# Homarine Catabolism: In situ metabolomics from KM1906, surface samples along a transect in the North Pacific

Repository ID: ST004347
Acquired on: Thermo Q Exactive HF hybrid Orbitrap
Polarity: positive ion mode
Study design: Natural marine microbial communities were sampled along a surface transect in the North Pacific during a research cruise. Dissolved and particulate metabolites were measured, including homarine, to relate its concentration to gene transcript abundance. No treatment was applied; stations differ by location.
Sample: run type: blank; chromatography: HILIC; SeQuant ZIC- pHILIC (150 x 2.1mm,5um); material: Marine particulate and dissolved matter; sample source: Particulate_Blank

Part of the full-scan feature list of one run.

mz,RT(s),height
91.543,854,1.1e5
83.038,854,1.1e5
708.498,854,1.0e5
95.546,854,9.1e4
227.268,854,9.0e4
374.932,854,8.8e4
692.967,854,8.2e4
472.879,855,1.3e5
587.860,855,9.8e4
766.993,855,8.9e4
336.002,855,8.1e4
655.832,855,7.9e4
181.979,855,6.6e4
231.994,855,5.8e4
232.999,855,5.3e4
94.544,856,1.1e5
824.490,856,9.7e4
179.010,856,8.2e4
565.890,856,7.9e4
365.958,856,6.9e4
482.950,856,6.0e4
409.969,856,5.1e4
222.021,856,3.9e4
701.859,857,1.0e5
487.895,857,5.7e4
827.946,857,5.4e4
581.865,857,5.4e4
228.232,857,5.2e4
710.471,857,5.1e4
347.985,857,4.5e4
280.958,857,1.1e5
760.452,857,9.3e4
726.854,857,6.0e4
320.989,857,4.7e4
141.114,857,4.6e4
205.001,858,1.0e5
227.271,858,7.2e4
135.102,858,5.4e4
372.935,858,5.2e4
111.056,858,3.4e4
197.992,860,9.8e4
180.982,860,7.5e4
180.160,860,7.0e4
178.997,861,1.0e5
281.920,861,7.5e4
205.998,861,6.3e4
586.866,861,4.3e4
471.883,862,6.3e4
161.096,862,4.0e4
251.985,863,5.1e4
628.886,863,4.7e4
83.536,864,8.6e4
707.799,864,4.4e4
74.531,864,4.4e4
385.935,865,1.4e5
246.028,865,1.3e5
264.014,865,8.4e4
243.978,865,7.8e4
98.985,865,4.0e4
424.895,866,5.9e4
428.910,866,5.4e4
109.102,866,4.1e4
545.900,866,4.0e4
142.939,866,3.7e4
705.801,866,3.4e4
139.988,866,2.9e4
322.947,868,1.1e5
340.945,868,1.1e5
205.994,868,5.0e4
230.140,868,3.7e4
100.040,868,3.0e4
322.934,868,8.0e4
102.034,868,4.0e4
105.034,868,2.6e4
206.991,869,8.8e4
349.969,869,8.7e4
342.942,869,4.7e4
99.056,869,4.1e4
171.138,869,3.5e4
142.996,869,2.7e4
397.915,870,4.0e4
383.969,870,3.9e4
241.004,870,3.8e4
492.324,870,3.7e4
130.086,870,3.7e4
286.001,871,1.1e5
101.028,871,3.7e4
101.060,871,3.1e4
264.031,872,2.9e4
95.050,873,1.3e5
302.014,873,5.2e4
341.946,873,4.5e4
299.931,873,4.4e4
242.990,873,4.1e4
142.123,873,2.9e4
131.118,873,2.9e4
199.054,873,2.8e4
304.978,874,1.2e5
213.099,874,1.2e5
350.965,874,8.9e4
244.975,874,8.0e4
201.963,874,4.4e4
199.181,874,3.8e4
216.096,875,6.4e4
323.057,875,6.1e4
118.123,875,4.1e4
115.060,875,3.9e4
180.073,875,3.4e4
240.142,875,3.3e4
87.056,875,3.1e4
286.967,876,6.6e4
120.056,876,3.0e4
411.990,877,6.3e4
353.056,877,3.8e4
290.269,877,3.5e4
266.006,877,3.3e4
328.995,877,2.6e4
178.123,877,2.5e4
261.989,879,4.4e4
343.296,879,3.8e4
145.986,879,2.9e4
351.966,879,2.6e4
104.107,879,3.7e4
220.134,879,3.5e4
516.851,879,3.5e4
336.326,879,3.2e4
164.137,879,3.2e4
258.955,879,3.2e4
74.033,879,2.9e4
327.994,880,9.0e4
504.872,880,3.1e4
115.076,880,2.8e4
122.060,880,2.5e4
95.050,881,1.3e5
102.034,881,3.1e4
248.170,881,2.9e4
396.395,881,2.8e4
305.979,882,3.9e4
159.062,882,3.2e4
521.899,883,2.8e4
270.148,883,2.6e4
442.884,884,5.5e4
324.077,884,3.6e4
297.049,885,4.1e4
429.016,885,3.3e4
355.934,886,2.7e4
262.050,886,2.6e4
99.067,887,2.6e4
339.265,888,3.7e4
215.164,888,3.0e4
89.060,889,3.1e4
111.040,889,3.0e4
344.916,890,4.1e4
208.127,890,3.0e4
122.687,891,3.8e4
159.065,891,3.0e4
142.048,891,4.5e4
101.028,891,4.5e4
352.981,891,3.4e4
259.954,891,2.8e4
406.958,891,2.7e4
468.905,892,7.7e4
73.066,892,3.5e4
125.020,893,7.7e4
67.042,893,2.7e4
447.930,894,3.4e4
96.056,895,2.8e4
143.040,895,2.6e4
179.054,895,2.6e4
360.181,895,2.6e4
126.035,896,5.1e4
227.273,896,4.5e4
123.113,896,3.9e4
242.990,896,2.7e4
122.969,896,2.7e4
234.134,896,2.5e4
262.985,897,5.4e4
429.974,897,4.1e4
396.395,897,2.8e4
469.906,898,4.0e4
262.034,898,3.6e4
312.041,898,2.9e4
165.064,899,1.0e5
369.051,899,3.9e4
97.065,899,3.0e4
192.062,899,2.6e4
183.036,900,3.0e4
100.087,900,2.8e4
102.034,901,3.3e4
336.326,901,3.2e4
111.040,901,2.7e4
167.061,901,3.3e4
290.269,901,3.3e4
105.074,901,3.1e4
144.139,901,2.9e4
340.084,902,5.5e4
339.265,902,3.2e4
99.067,902,3.1e4
253.016,902,2.9e4
299.931,902,2.5e4
